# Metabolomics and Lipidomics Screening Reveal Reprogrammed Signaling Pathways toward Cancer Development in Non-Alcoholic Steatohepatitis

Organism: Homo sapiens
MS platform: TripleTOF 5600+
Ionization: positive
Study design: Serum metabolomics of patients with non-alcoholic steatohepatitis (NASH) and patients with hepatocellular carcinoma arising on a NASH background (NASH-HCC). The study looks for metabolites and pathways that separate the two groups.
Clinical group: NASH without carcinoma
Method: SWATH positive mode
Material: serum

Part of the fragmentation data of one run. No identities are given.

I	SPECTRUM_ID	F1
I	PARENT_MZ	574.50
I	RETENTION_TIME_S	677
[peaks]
526.2561: 100%
567.2791: 83%
570.3124: 79%
569.2703: 74%
542.2348: 72%
557.1496: 60%
571.2054: 55%
221.0875: 50%
553.2032: 45%
561.3680: 37%

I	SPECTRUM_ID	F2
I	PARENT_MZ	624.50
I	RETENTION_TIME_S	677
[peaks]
355.0644: 100%
610.1714: 89%
611.1798: 72%
612.1725: 66%
356.0666: 30%
281.0453: 29%
357.0606: 27%
609.2786: 23%
221.0832: 22%
613.1616: 18%

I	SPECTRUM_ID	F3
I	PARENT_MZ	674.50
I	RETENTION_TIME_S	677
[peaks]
666.3109: 100%
429.0840: 91%
542.2166: 67%
667.3334: 66%
341.0146: 62%
651.3094: 52%
430.0973: 49%
588.1906: 44%
669.3619: 40%
355.0721: 39%

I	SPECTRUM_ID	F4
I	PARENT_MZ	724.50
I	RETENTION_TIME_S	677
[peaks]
717.3806: 100%
715.2894: 96%
708.4437: 81%
716.3358: 76%
703.5823: 72%
714.3681: 69%
712.4444: 53%
543.2286: 53%
710.3765: 53%
542.2463: 47%

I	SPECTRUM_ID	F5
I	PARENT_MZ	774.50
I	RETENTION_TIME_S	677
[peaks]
760.9350: 100%
761.4316: 91%
761.9285: 42%
730.4599: 21%
762.4275: 17%
771.9290: 13%
772.9359: 12%
772.4160: 12%
759.2246: 12%
760.2265: 11%

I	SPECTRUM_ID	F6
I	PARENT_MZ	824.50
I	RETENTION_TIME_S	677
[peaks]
803.4146: 100%
802.9203: 91%
817.4446: 59%
813.3663: 46%
397.8941: 41%
818.4193: 39%
820.9341: 39%
806.3632: 39%
805.4291: 39%
808.8232: 37%

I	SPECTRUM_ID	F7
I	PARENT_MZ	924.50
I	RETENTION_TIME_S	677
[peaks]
905.4772: 100%
914.9045: 83%
907.4208: 64%
919.4762: 61%
924.4935: 42%
914.3472: 41%
905.8359: 41%
903.4568: 38%
922.8783: 34%
918.6917: 30%

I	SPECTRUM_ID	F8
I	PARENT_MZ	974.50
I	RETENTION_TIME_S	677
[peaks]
968.6060: 100%
967.1005: 86%
960.2908: 85%
952.4197: 64%
968.1075: 64%
963.5259: 64%
955.1295: 64%
971.5892: 57%
960.4552: 57%
950.1083: 57%

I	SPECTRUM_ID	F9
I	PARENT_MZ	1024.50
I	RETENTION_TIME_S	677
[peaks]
1021.2614: 100%
1000.7946: 97%
1011.5516: 87%
1015.5321: 82%
1021.5391: 76%
1001.0384: 71%
1010.5465: 69%
1016.2586: 67%
1011.2942: 65%
1022.3724: 65%

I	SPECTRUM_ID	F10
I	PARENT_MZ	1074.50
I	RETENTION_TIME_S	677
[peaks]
1065.5582: 100%
1051.5830: 46%
1066.5413: 39%
1071.8278: 38%
1069.8723: 33%
1063.7913: 31%
1056.2867: 30%
1050.5645: 27%
1064.2844: 26%
1054.5703: 26%

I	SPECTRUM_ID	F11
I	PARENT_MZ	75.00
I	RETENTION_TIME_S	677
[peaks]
59.0502: 100%
53.0027: 21%
69.0456: 18%
58.0404: 9%
60.0500: 7%
51.0238: 7%
61.0428: 5%

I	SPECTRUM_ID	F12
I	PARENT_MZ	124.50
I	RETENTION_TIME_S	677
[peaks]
118.0848: 100%
59.0482: 38%
58.0649: 35%
77.0367: 31%
121.0310: 21%
108.0789: 19%
84.0434: 18%
65.0374: 17%
73.0651: 14%
117.0674: 13%

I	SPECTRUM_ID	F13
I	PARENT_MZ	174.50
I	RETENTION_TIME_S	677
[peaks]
130.0648: 100%
131.0680: 18%
172.0750: 11%

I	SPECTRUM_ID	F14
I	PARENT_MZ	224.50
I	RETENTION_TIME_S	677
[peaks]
205.1589: 100%
149.0232: 77%
130.0652: 45%
212.1603: 39%
220.1860: 39%
217.1080: 34%
159.0664: 32%
203.0590: 30%
150.0309: 29%
213.1656: 28%

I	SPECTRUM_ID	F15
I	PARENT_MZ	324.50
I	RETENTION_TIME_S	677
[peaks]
112.8967: 100%
175.1463: 65%
197.9278: 63%
266.0025: 60%
114.8922: 45%
321.1439: 44%
305.0891: 43%
111.1173: 41%
59.0473: 36%
233.1189: 33%

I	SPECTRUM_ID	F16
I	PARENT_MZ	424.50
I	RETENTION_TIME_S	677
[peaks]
412.2860: 100%
337.2482: 89%
413.2834: 48%
319.2383: 42%
338.2532: 29%
415.2551: 27%
355.2579: 27%
185.1221: 25%
400.2832: 24%
266.0033: 24%

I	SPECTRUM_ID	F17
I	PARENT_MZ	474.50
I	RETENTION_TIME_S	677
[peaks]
430.2936: 100%
412.2829: 29%
431.2892: 28%
341.0182: 28%
445.1163: 27%
337.2479: 19%
466.3115: 18%
447.1228: 12%
429.0873: 11%
462.2885: 11%

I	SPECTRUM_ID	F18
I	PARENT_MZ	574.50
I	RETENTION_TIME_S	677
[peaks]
569.2424: 100%
265.9995: 51%
559.1614: 50%
571.1972: 41%
559.2435: 36%
554.3074: 36%
551.3098: 36%
553.1966: 34%
553.3361: 34%
112.8942: 31%

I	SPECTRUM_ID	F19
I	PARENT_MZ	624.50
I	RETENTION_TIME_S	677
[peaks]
610.1843: 100%
355.0665: 86%
612.1819: 61%
611.1814: 45%
356.0702: 31%
221.0835: 30%
613.1774: 27%
617.4510: 23%
613.2908: 17%
611.3186: 16%

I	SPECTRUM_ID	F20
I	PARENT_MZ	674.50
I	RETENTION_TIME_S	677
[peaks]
655.3526: 100%
429.0901: 64%
666.3242: 49%
657.2574: 49%
657.3364: 47%
667.3138: 43%
669.3391: 42%
355.0719: 40%
341.0207: 38%
542.2359: 38%

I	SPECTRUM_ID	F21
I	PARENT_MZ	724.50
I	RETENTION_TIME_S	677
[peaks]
715.3281: 100%
701.3853: 100%
708.4560: 71%
703.5788: 70%
713.3651: 68%
718.3792: 59%
717.3708: 56%
711.4128: 44%
184.0721: 41%
711.3368: 35%

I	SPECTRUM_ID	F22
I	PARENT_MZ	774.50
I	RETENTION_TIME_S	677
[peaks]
761.4291: 100%
760.9260: 75%
761.9275: 40%
762.4473: 19%
772.4090: 14%
730.4662: 13%
731.4592: 12%
686.3678: 10%
771.9271: 9%
758.2202: 9%

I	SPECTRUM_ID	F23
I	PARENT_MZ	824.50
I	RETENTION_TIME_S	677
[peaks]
817.4043: 100%
801.3516: 90%
822.3823: 79%
802.9055: 75%
817.0453: 60%
815.4048: 54%
674.1364: 52%
803.4018: 51%
820.0311: 48%
808.0131: 48%

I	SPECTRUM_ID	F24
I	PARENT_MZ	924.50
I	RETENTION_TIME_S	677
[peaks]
921.4641: 100%
909.0672: 48%
909.2493: 46%
914.0733: 42%
915.5457: 40%
920.4799: 40%
907.2479: 39%
901.4531: 35%
910.2214: 35%
905.4548: 35%

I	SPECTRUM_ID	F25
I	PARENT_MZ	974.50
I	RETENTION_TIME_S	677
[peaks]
951.7485: 100%
956.1292: 91%
967.8623: 78%
972.4525: 78%
964.5361: 73%
956.2602: 72%
970.5936: 64%
969.2934: 55%
951.2230: 54%
504.2751: 53%

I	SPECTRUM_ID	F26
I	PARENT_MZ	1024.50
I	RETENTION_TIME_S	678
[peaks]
1011.5388: 100%
1008.4275: 87%
1001.2973: 77%
1004.5184: 71%
1020.9743: 70%
1015.3951: 69%
1011.2985: 69%
1001.7906: 69%
1000.6028: 67%
1007.3285: 66%

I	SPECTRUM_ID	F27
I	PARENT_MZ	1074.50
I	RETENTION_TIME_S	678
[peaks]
1062.1222: 100%
1055.5242: 96%
1068.0656: 89%
1065.8114: 74%
1060.0746: 73%
1051.7926: 63%
1071.1825: 59%
1067.1626: 59%
1065.4438: 59%
1062.8950: 59%

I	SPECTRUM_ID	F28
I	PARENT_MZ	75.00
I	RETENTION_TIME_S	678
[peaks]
59.0499: 100%
53.0023: 17%
60.0548: 12%
61.0325: 12%
69.0462: 12%
60.0814: 7%
53.0394: 6%
50.0130: 5%
67.0583: 4%

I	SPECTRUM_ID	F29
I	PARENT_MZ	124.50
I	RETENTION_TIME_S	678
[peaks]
118.0848: 100%
58.0647: 57%
59.0485: 55%
77.0372: 27%
59.0714: 20%
114.0859: 16%
103.0526: 15%
65.0377: 15%
70.0648: 14%
57.0702: 14%

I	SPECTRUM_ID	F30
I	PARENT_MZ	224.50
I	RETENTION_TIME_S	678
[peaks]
205.1574: 100%
149.0238: 95%
130.0648: 61%
220.1839: 52%
159.0648: 50%
212.1702: 50%
213.1629: 48%
203.0587: 39%
163.0406: 35%
190.0886: 30%

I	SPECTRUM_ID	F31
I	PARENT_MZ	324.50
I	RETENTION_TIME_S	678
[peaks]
265.9993: 100%
112.8938: 94%
321.1342: 72%
315.1886: 67%
301.2117: 66%
317.2026: 61%
285.1740: 58%
114.8924: 56%
197.9264: 51%
173.1282: 50%

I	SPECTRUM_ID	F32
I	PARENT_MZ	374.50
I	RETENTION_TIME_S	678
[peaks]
149.0215: 100%
359.1020: 54%
112.8949: 52%
355.0724: 33%
366.1990: 30%
356.0603: 29%
266.9984: 28%
371.2325: 27%
357.0760: 27%
291.0775: 26%

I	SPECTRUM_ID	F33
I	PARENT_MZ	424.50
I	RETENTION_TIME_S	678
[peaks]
412.2834: 100%
337.2533: 47%
413.2890: 32%
319.2431: 19%
338.2608: 16%
410.1194: 14%
411.2268: 14%
147.0700: 13%
112.8955: 13%
221.0874: 13%

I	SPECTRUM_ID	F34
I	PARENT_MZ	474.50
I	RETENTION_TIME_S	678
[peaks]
430.2960: 100%
412.2850: 37%
431.2956: 32%
341.0176: 30%
337.2528: 27%
445.1217: 25%
221.0843: 16%
429.0871: 15%
466.3218: 14%
430.0865: 13%

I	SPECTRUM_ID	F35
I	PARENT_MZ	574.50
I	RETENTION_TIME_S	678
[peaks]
551.2386: 100%
564.3289: 60%
570.2903: 51%
569.2900: 51%
563.3101: 46%
565.2614: 45%
558.3520: 45%
557.1079: 43%
265.9991: 36%
572.2647: 35%

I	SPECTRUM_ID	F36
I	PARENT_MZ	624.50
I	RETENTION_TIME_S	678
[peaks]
610.1851: 100%
355.0662: 76%
612.1840: 53%
611.1948: 42%
221.0840: 33%
356.0703: 31%
615.3039: 29%
614.1910: 28%
611.3365: 27%
281.0526: 24%

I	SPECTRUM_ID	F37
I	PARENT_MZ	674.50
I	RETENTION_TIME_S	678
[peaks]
655.3589: 100%
657.2422: 75%
666.3254: 65%
656.2886: 64%
669.3403: 44%
341.0246: 42%
671.3334: 41%
429.0915: 40%
431.0938: 39%
542.2343: 38%

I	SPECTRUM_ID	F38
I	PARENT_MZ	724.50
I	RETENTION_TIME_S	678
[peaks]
701.3670: 100%
722.4901: 52%
713.3419: 51%
714.3468: 38%
702.3340: 38%
717.3530: 37%
710.8835: 34%
715.3788: 32%
542.2261: 32%
711.3432: 26%

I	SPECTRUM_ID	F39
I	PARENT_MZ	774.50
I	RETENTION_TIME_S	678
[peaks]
760.9216: 100%
761.4248: 92%
761.9290: 42%
762.4384: 22%
730.4532: 22%
772.4193: 21%
771.9152: 16%
757.3950: 13%
695.3801: 13%
759.2191: 12%

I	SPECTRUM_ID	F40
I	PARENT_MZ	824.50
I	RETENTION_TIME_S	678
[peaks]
815.3586: 100%
235.1094: 62%
817.3629: 61%
813.3721: 61%
801.4647: 61%
803.3932: 61%
112.8975: 55%
801.9789: 53%
817.4479: 46%
818.4207: 46%

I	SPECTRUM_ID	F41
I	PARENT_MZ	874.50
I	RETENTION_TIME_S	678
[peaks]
852.9788: 100%
861.4382: 87%
862.2798: 80%
851.8456: 73%
872.8265: 71%
866.7775: 60%
857.2661: 50%
862.4524: 47%
871.9506: 40%
851.4639: 40%

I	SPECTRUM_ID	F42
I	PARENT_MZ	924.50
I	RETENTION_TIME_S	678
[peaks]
921.5225: 100%
916.5323: 93%
906.4533: 75%
901.6412: 64%
918.4744: 62%
905.4587: 61%
917.4848: 50%
902.4974: 47%
918.2818: 47%
909.2446: 44%

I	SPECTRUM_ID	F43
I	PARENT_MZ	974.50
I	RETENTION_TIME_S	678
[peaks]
954.1860: 100%
951.4869: 95%
972.6064: 78%
952.2653: 64%
961.7308: 54%
954.4803: 49%
972.4699: 46%
892.2321: 44%
967.4848: 41%
961.4254: 39%

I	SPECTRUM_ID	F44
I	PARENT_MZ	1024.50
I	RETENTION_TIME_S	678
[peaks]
1011.0385: 100%
1011.3033: 98%
1021.1187: 83%
1000.7773: 83%
1001.2822: 68%
1021.2712: 64%
1001.0428: 61%
1015.2535: 59%
1009.5271: 54%
1021.5439: 52%

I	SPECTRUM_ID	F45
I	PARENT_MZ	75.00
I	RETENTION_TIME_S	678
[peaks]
59.0500: 100%
53.0027: 22%
61.0337: 14%
60.0499: 13%
70.0649: 8%
69.0441: 8%
54.0017: 6%
53.0388: 4%

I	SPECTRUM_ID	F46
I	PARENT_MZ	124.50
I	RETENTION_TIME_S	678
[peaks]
118.0870: 100%
59.0505: 54%
58.0672: 27%
72.0815: 18%
107.0597: 17%
73.0659: 16%
121.0350: 15%
65.0392: 14%
77.0397: 14%
104.1076: 14%

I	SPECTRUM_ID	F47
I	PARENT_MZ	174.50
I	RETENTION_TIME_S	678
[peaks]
130.0649: 100%
172.0774: 13%
131.0692: 12%
103.0528: 5%
55.0189: 5%

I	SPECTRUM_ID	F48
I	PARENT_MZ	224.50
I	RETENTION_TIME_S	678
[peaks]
149.0212: 100%
205.1586: 89%
130.0623: 83%
128.0601: 49%
159.0656: 48%
194.1527: 41%
217.1070: 38%
131.0782: 37%
222.1542: 32%
203.0587: 31%

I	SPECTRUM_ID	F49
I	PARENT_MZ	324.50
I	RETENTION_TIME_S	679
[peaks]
112.8953: 100%
266.0011: 96%
309.1971: 76%
251.1344: 74%
308.2204: 62%
273.1178: 44%
236.1642: 41%
133.0952: 41%
114.8923: 38%
311.1177: 35%

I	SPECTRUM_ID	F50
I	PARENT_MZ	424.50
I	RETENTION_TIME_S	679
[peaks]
412.2816: 100%
337.2539: 65%
415.2516: 30%
207.0323: 28%
413.2888: 28%
405.2148: 26%
159.1173: 24%
411.2205: 22%
409.2690: 22%
295.1013: 19%

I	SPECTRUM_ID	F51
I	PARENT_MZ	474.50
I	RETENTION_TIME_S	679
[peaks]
430.2947: 100%
431.2936: 44%
412.2859: 29%
341.0151: 28%
337.2518: 21%
466.3119: 20%
429.0842: 18%
445.1170: 17%
413.2888: 16%
369.1192: 16%

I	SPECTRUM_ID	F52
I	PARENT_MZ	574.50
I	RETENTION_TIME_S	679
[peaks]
551.2335: 100%
569.2935: 70%
572.1913: 65%
552.2181: 60%
562.3330: 58%
567.2938: 53%
572.9801: 44%
570.2463: 43%
543.4815: 42%
555.2051: 38%

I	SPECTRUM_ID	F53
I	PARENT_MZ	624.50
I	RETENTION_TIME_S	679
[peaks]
610.1811: 100%
611.1876: 59%
355.0695: 50%
612.1857: 44%
357.0726: 24%
356.0734: 22%
542.2322: 19%
221.0851: 17%
611.3367: 14%
281.0514: 13%

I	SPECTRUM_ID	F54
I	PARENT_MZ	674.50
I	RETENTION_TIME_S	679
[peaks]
429.0890: 100%
669.3166: 89%
430.0957: 85%
341.0171: 75%
355.0764: 72%
657.3734: 63%
667.3448: 57%
542.2087: 55%
655.3546: 48%
662.4105: 44%

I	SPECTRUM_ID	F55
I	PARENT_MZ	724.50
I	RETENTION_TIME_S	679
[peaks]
703.5703: 100%
722.4955: 78%
542.2278: 70%
719.3245: 56%
707.4473: 56%
713.3893: 53%
706.3421: 53%
701.3687: 44%
719.4863: 39%
713.3463: 36%

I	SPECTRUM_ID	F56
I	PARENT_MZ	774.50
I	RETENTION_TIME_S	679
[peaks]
760.9314: 100%
761.4231: 94%
761.9313: 36%
762.4377: 22%
772.4301: 21%
757.3928: 17%
730.4732: 16%
771.9299: 16%
542.2302: 15%
759.2188: 12%

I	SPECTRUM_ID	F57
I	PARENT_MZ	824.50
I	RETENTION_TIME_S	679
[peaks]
817.4412: 100%
804.4188: 91%
806.0152: 70%
810.5330: 60%
674.0853: 58%
821.4214: 57%
810.4604: 57%
801.4009: 56%
808.0251: 56%
800.4319: 56%

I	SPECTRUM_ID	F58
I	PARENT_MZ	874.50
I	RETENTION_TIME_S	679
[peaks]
861.4410: 100%
855.7673: 98%
853.4712: 63%
853.9709: 49%
852.9672: 44%
854.4956: 43%
720.3845: 35%
871.4979: 34%
867.0187: 34%
865.5315: 34%

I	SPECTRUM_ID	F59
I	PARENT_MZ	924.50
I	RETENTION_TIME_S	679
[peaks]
915.2331: 100%
907.7410: 70%
921.5110: 68%
915.4708: 65%
920.9327: 60%
916.4675: 58%
905.4732: 57%
919.4568: 50%
908.2570: 50%
854.2668: 48%

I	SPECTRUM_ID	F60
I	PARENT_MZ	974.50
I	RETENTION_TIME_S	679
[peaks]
951.4850: 100%
958.4998: 76%
959.1982: 65%
955.2353: 54%
972.9016: 49%
951.2420: 49%
960.1319: 48%
959.4781: 43%
954.5938: 41%
969.9261: 38%

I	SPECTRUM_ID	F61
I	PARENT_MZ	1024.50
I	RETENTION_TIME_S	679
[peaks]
1021.2564: 100%
1012.0055: 70%
1016.6841: 65%
1001.5539: 61%
1001.2872: 59%
1020.4979: 56%
1001.0303: 56%
1000.7750: 52%
1020.8326: 51%
1015.4009: 45%

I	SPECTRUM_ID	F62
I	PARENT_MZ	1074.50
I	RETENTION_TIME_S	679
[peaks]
1051.8257: 100%
1059.6071: 71%
1069.7926: 68%
1056.3192: 66%
1059.4684: 63%
1065.5137: 61%
1052.0715: 50%
1062.0566: 48%
1060.2952: 48%
1070.7819: 47%

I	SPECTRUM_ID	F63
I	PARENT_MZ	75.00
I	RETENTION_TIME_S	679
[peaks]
59.0499: 100%
69.0428: 28%
72.0445: 9%
53.0013: 8%
53.0412: 6%
61.0298: 6%
70.0652: 5%

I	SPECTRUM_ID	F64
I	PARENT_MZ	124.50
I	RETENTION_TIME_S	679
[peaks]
118.0872: 100%
59.0502: 51%
58.0647: 41%
77.0387: 29%
65.0413: 16%
59.0735: 16%
121.0308: 15%
73.0644: 13%
80.0550: 12%
91.0556: 11%

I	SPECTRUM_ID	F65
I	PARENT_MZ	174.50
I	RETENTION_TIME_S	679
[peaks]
130.0643: 100%
131.0689: 17%
172.0771: 12%
55.0175: 5%
149.0242: 4%

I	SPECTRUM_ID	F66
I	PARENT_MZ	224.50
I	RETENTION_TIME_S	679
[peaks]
149.0223: 100%
205.1564: 79%
130.0640: 62%
159.0644: 53%
220.1788: 45%
177.0569: 35%
212.1657: 33%
207.1620: 31%
203.0605: 30%
221.1851: 28%

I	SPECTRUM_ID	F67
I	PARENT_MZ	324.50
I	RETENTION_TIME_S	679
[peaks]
112.8937: 100%
301.2110: 95%
114.8912: 94%
312.2286: 84%
301.1439: 62%
265.9926: 61%
311.1611: 60%
321.1230: 49%
322.1437: 49%
316.1043: 48%

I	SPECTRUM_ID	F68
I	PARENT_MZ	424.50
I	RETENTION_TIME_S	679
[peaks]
412.2920: 100%
337.2508: 41%
319.2415: 29%
405.2289: 20%
221.0813: 20%
335.2382: 19%
413.1284: 16%
411.2124: 15%
416.2817: 14%
149.0232: 14%

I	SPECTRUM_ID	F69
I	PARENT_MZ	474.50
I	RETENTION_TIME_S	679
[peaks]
430.2968: 100%
412.2832: 36%
431.2972: 33%
337.2524: 29%
445.1254: 27%
429.0890: 23%
464.2980: 22%
341.0216: 20%
430.0943: 16%
466.3176: 16%

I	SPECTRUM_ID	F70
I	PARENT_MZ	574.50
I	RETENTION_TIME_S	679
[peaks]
552.2549: 100%
551.2343: 86%
572.1867: 69%
567.2720: 56%
561.2476: 51%
569.2799: 47%
558.3383: 46%
526.2642: 43%
570.3710: 38%
560.2610: 37%

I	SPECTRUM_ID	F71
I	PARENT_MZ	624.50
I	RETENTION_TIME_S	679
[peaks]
610.1838: 100%
355.0703: 59%
611.1891: 50%
612.1796: 48%
616.1788: 29%
356.0685: 22%
611.3304: 21%
281.0558: 17%
221.0840: 17%
615.1493: 15%

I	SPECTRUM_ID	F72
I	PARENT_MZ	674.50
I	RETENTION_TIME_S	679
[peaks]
657.3505: 100%
429.0892: 93%
666.3099: 78%
431.0891: 74%
430.0963: 65%
542.2241: 60%
659.2719: 60%
655.3745: 57%
653.3171: 57%
663.3843: 54%

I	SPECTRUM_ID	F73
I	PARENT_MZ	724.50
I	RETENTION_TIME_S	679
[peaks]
703.5856: 100%
722.4901: 56%
701.3668: 49%
708.4271: 43%
707.4077: 43%
590.1655: 32%
706.4258: 31%
717.3344: 24%
710.4073: 24%
184.0701: 20%

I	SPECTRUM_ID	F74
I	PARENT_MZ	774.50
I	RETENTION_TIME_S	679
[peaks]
760.9332: 100%
761.4370: 96%
761.9353: 40%
757.3811: 24%
760.2366: 22%
772.4189: 19%
771.9326: 17%
605.3154: 15%
686.3762: 14%
772.9266: 11%

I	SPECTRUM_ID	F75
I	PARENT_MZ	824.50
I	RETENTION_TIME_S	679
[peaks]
803.4448: 100%
802.9137: 85%
808.4072: 80%
817.4595: 75%
801.4363: 65%
812.3623: 63%
805.7345: 50%
807.3876: 45%
809.4950: 40%
803.7275: 40%

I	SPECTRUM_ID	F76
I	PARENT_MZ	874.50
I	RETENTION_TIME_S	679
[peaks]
855.8401: 100%
857.5622: 69%
705.3410: 63%
857.8326: 62%
858.4862: 62%
850.9144: 61%
658.4466: 61%
821.3751: 60%
853.9572: 54%
859.4548: 42%

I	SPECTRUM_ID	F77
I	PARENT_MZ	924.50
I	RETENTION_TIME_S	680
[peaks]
915.4624: 100%
916.4462: 95%
904.2259: 80%
904.4438: 80%
915.9719: 79%
915.1928: 66%
916.9717: 59%
905.4810: 59%
909.0999: 57%
903.9691: 57%

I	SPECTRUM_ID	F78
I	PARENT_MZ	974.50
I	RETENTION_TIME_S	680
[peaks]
951.7482: 100%
959.7298: 74%
967.5043: 54%
964.5009: 49%
960.1694: 49%
918.2005: 48%
958.1683: 47%
956.4717: 44%
965.5701: 44%
957.5392: 44%

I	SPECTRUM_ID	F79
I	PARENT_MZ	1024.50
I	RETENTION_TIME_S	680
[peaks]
1001.3066: 100%
1011.7775: 81%
1021.1212: 77%
1005.8691: 76%
1021.2728: 71%
1021.8339: 60%
1000.7961: 55%
1009.9846: 53%
1009.5468: 53%
1011.5350: 49%

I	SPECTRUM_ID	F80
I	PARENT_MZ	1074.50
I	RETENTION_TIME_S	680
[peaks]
1051.5803: 100%
1071.4026: 88%
1066.9761: 84%
1061.5742: 84%
1055.3203: 84%
1060.5604: 84%
1058.4948: 84%
1051.0179: 83%
1059.7970: 74%
1070.0344: 71%

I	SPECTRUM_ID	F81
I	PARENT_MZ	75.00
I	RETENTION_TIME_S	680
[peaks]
59.0480: 100%
53.0009: 14%
65.0395: 6%
61.0296: 6%
60.0775: 5%
55.0522: 5%
69.0409: 4%
59.5559: 4%

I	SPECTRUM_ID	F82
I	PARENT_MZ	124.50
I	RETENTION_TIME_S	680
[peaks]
118.0868: 100%
58.0651: 69%
59.0489: 48%
77.0388: 39%
65.0389: 22%
59.0733: 21%
121.0275: 18%
61.0641: 16%
73.0670: 16%
72.0792: 14%

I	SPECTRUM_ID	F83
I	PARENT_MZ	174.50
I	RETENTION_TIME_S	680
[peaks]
130.0636: 100%
131.0679: 12%
172.0773: 12%
149.0211: 6%
103.0504: 5%
163.0412: 4%

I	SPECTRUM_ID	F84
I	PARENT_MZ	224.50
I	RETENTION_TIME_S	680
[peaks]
149.0237: 100%
205.1591: 85%
130.0662: 52%
159.0630: 45%
177.0579: 41%
203.0585: 37%
173.0832: 36%
215.1420: 33%
212.1610: 33%
165.0581: 31%

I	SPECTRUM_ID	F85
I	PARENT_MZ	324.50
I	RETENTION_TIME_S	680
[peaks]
114.8917: 100%
112.8956: 92%
313.0685: 78%
133.0975: 62%
317.2026: 62%
317.1148: 57%
199.1634: 53%
310.2041: 48%
265.9975: 36%
314.2996: 34%

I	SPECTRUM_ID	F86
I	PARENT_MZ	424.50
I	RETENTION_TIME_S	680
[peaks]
412.2784: 100%
337.2494: 63%
413.2902: 47%
185.1215: 34%
133.0844: 27%
407.1677: 26%
319.2451: 25%
295.1034: 24%
356.2620: 24%
415.1953: 24%

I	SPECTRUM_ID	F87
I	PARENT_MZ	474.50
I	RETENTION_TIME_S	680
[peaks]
430.2961: 100%
431.2981: 41%
466.3110: 26%
412.2842: 25%
445.1193: 22%
429.0899: 21%
337.2554: 20%
464.3017: 20%
341.0201: 18%
369.1262: 14%

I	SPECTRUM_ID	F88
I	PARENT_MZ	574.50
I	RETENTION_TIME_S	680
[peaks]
563.2227: 100%
554.3086: 94%
551.2321: 93%
569.2832: 92%
525.2624: 86%
555.2399: 75%
567.2368: 72%
565.2997: 64%
563.3160: 64%
558.3144: 61%

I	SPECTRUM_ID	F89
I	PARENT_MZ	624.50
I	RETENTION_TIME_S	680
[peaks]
610.1752: 100%
355.0693: 66%
611.1874: 51%
612.1866: 42%
356.0638: 25%
357.0713: 25%
613.3198: 24%
542.2359: 20%
281.0516: 20%
611.3307: 18%

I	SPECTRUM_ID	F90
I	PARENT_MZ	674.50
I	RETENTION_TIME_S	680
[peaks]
657.2365: 100%
669.3214: 99%
429.0942: 98%
667.3191: 90%
658.3296: 85%
657.3399: 83%
655.3777: 74%
341.0094: 64%
651.3729: 62%
671.3182: 52%

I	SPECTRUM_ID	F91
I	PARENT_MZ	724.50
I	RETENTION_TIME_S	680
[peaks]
701.3481: 100%
717.3461: 79%
702.5325: 66%
526.2609: 65%
703.5505: 59%
713.3511: 56%
707.4068: 50%
715.3807: 44%
722.4910: 41%
711.4084: 38%

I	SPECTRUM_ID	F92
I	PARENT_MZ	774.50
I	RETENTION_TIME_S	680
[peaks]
760.9297: 100%
761.4304: 86%
761.9379: 34%
730.4694: 31%
762.4421: 29%
771.9240: 28%
760.2227: 25%
758.2318: 13%
772.4219: 12%
731.4648: 10%

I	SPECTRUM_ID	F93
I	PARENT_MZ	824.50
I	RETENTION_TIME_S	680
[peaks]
821.4299: 100%
801.3839: 82%
810.4586: 62%
822.3993: 57%
818.3972: 55%
806.5685: 54%
824.5054: 45%
808.8055: 44%
820.3514: 40%
809.9915: 40%

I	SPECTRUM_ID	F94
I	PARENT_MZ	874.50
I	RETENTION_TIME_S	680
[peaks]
862.4517: 100%
870.4609: 85%
853.4991: 78%
857.4728: 78%
460.2542: 50%
861.1688: 50%
776.3832: 48%
791.3642: 48%
538.6166: 39%
807.4086: 39%

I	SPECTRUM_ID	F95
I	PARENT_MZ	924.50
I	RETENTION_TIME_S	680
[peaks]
915.4709: 100%
915.9744: 83%
916.4666: 60%
907.4590: 47%
907.2083: 42%
918.4744: 37%
916.9592: 36%
905.4475: 30%
908.2101: 25%
910.9658: 25%

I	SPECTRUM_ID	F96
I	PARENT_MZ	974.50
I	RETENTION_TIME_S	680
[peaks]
966.5294: 100%
972.5448: 92%
962.2601: 91%
954.4884: 86%
961.4622: 82%
953.4467: 81%
217.1147: 78%
958.4791: 72%
951.7599: 68%
969.4424: 64%

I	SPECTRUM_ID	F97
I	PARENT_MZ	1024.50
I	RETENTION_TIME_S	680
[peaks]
1011.0372: 100%
1001.0417: 93%
1019.5384: 91%
1020.9938: 89%
1006.5365: 76%
1021.2662: 74%
1015.2659: 71%
1004.2394: 70%
1017.8361: 70%
1000.7875: 70%

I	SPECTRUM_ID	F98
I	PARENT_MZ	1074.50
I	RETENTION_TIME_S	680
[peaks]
1067.0348: 100%
1056.2954: 80%
1065.5435: 76%
1065.2736: 73%
1062.5195: 69%
1058.0438: 64%
1060.3013: 50%
1059.5551: 50%
1069.5231: 48%
1070.3080: 48%

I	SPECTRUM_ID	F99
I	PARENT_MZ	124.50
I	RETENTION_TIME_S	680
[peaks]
118.0836: 100%
58.0642: 37%
59.0477: 26%
65.0378: 22%
77.0370: 22%
56.0491: 17%
59.0714: 12%
103.0493: 11%
72.0802: 11%
91.0515: 11%

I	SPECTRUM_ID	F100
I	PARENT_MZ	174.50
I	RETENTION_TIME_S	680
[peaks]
130.0633: 100%
131.0656: 15%
172.0742: 14%
